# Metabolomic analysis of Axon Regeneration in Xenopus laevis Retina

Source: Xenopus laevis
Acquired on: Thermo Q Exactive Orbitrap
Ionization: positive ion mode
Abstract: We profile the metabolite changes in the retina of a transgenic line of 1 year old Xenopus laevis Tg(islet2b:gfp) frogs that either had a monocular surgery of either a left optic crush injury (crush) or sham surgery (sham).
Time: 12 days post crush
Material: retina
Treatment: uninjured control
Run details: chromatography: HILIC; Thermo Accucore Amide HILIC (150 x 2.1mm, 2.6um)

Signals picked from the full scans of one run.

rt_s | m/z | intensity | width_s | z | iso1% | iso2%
135 | 511.0851 | 1.9e5 | 4 | - | - | -
135 | 150.1277 | 1.8e5 | 5 | - | - | -
135 | 571.3002 | 1.8e5 | 4 | - | - | -
135 | 82.0487 | 1.8e5 | 4 | - | - | -
135 | 173.0784 | 1.7e5 | 4 | - | - | -
135 | 283.1748 | 1.7e5 | 5 | - | - | -
135 | 719.3526 | 1.7e5 | 4 | - | - | -
135 | 122.0732 | 1.7e5 | 4 | - | - | -
135 | 372.2584 | 1.6e5 | 6 | - | - | -
135 | 141.1022 | 1.6e5 | 7 | - | - | -
135 | 509.2873 | 1.6e5 | 4 | - | - | -
135 | 94.0656 | 1.6e5 | 4 | - | - | -
135 | 155.1178 | 1.6e5 | 4 | - | - | -
135 | 174.1852 | 1.5e5 | 4 | - | - | -
135 | 159.1127 | 1.5e5 | 4 | - | - | -
135 | 497.2352 | 1.5e5 | 4 | - | - | -
135 | 340.3207 | 1.5e5 | 4 | - | - | -
135 | 240.9669 | 1.5e5 | 4 | - | - | -
135 | 108.0811 | 1.4e5 | 7 | - | - | -
135 | 763.3791 | 1.4e5 | 6 | - | - | -
135 | 557.1788 | 1.3e5 | 4 | - | - | -
135 | 271.1514 | 1.3e5 | 4 | - | - | -
135 | 128.1434 | 1.3e5 | 7 | - | - | -
135 | 656.3933 | 1.3e5 | 6 | - | - | -
135 | 368.3518 | 1.3e5 | 4 | - | - | -
135 | 405.2607 | 1.3e5 | 7 | - | - | -
137 | 79.9902 | 6.0e5 | 3 | - | - | -
137 | 84.0579 | 2.3e5 | 4 | - | - | -
139 | 115.1230 | 3.5e5 | 3 | - | - | -
143 | 84.0579 | 5.7e5 | 8 | - | - | -
144 | 344.2271 | 1.6e6 | 10 | 1 | 14 | -
144 | 300.2010 | 1.5e6 | 10 | 1 | 10 | -
144 | 282.3150 | 1.5e6 | 4 | 1 | 23 | 20
144 | 388.2531 | 1.3e6 | 9 | 1 | 18 | -
144 | 79.9903 | 1.3e6 | 4 | - | - | -
144 | 240.1799 | 1.2e6 | 22 | - | - | -
144 | 233.2008 | 1.2e6 | 4 | 1 | 16 | -
144 | 256.1748 | 1.1e6 | 23 | 1 | 12 | -
144 | 353.1446 | 1.1e6 | 4 | 1 | 30 | -
144 | 273.1666 | 1.1e6 | 4 | 1 | 11 | -
